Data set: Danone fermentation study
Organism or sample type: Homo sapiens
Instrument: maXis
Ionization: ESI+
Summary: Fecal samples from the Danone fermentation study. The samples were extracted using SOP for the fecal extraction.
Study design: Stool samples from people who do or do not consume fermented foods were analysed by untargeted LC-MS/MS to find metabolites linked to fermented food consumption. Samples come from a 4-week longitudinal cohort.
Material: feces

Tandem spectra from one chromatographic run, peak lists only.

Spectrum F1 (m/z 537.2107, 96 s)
225.070;3
225.108;15
336.340;3
337.059;5
337.104;100
338.105;16
339.105;13
340.111;3
365.150;3
441.025;3
445.843;2
467.538;3
475.074;3
506.663;3

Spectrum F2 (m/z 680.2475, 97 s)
243.093;2
270.750;4
336.995;3
337.104;46
338.105;11
339.113;4
364.989;4
365.090;7
365.137;100
366.144;25
367.142;4
383.087;3
567.661;3
615.293;3

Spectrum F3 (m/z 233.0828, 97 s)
105.033;56
145.033;18
155.070;18
163.041;14
181.030;16
187.002;12
189.038;23
190.967;15
197.013;26
209.065;100
211.030;14
215.025;56
218.072;26
228.953;17

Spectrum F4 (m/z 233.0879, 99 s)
105.033;37
122.954;26
150.999;29
163.026;56
173.050;43
185.120;28
189.047;28
193.045;51
197.010;29
203.096;46
207.057;51
208.057;40
209.023;38
209.062;100

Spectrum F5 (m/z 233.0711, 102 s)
84.082;43
99.990;38
105.035;100
172.042;38
178.999;57
186.108;44
189.046;57
197.009;49
198.017;44
207.064;47
208.950;39
209.033;39
215.021;73
225.060;45

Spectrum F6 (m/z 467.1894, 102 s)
99.080;8
105.034;8
139.064;10
150.103;7
165.054;11
219.112;7
227.096;9
240.763;11
287.126;8
334.814;8
390.060;9
428.471;14
449.135;9
467.192;100

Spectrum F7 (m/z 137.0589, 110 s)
105.053;14
107.052;17
109.023;24
109.062;6
113.037;25
122.039;5
132.026;9
133.898;6
137.057;100

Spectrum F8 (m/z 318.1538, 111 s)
124.079;10
130.992;10
149.059;100
150.064;99
158.042;28
167.124;13
171.152;20
204.055;36
217.114;13
258.129;11
261.129;13
277.128;16
282.095;12
316.197;10

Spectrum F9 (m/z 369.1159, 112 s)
128.078;7
175.056;8
206.965;6
251.023;7
264.121;6
290.963;7
303.998;10
321.130;11
323.955;6
341.094;8
346.913;8
367.144;15
367.218;6
369.117;100

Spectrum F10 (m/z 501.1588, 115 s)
184.122;7
202.981;8
283.276;7
315.967;7
330.016;7
348.125;7
348.189;8
366.213;7
371.086;11
393.163;8
398.141;7
417.129;7
499.162;8
501.154;100

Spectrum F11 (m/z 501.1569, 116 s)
86.097;7
137.061;14
148.074;7
225.106;7
286.992;6
316.128;8
318.022;6
338.115;13
369.133;7
406.994;8
422.980;7
423.049;7
425.170;6
501.160;100

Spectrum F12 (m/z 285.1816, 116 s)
83.047;11
116.071;15
133.078;10
163.076;16
167.044;15
172.946;11
183.101;10
211.063;10
214.187;13
219.149;21
233.121;10
237.164;19
249.165;13
285.184;100
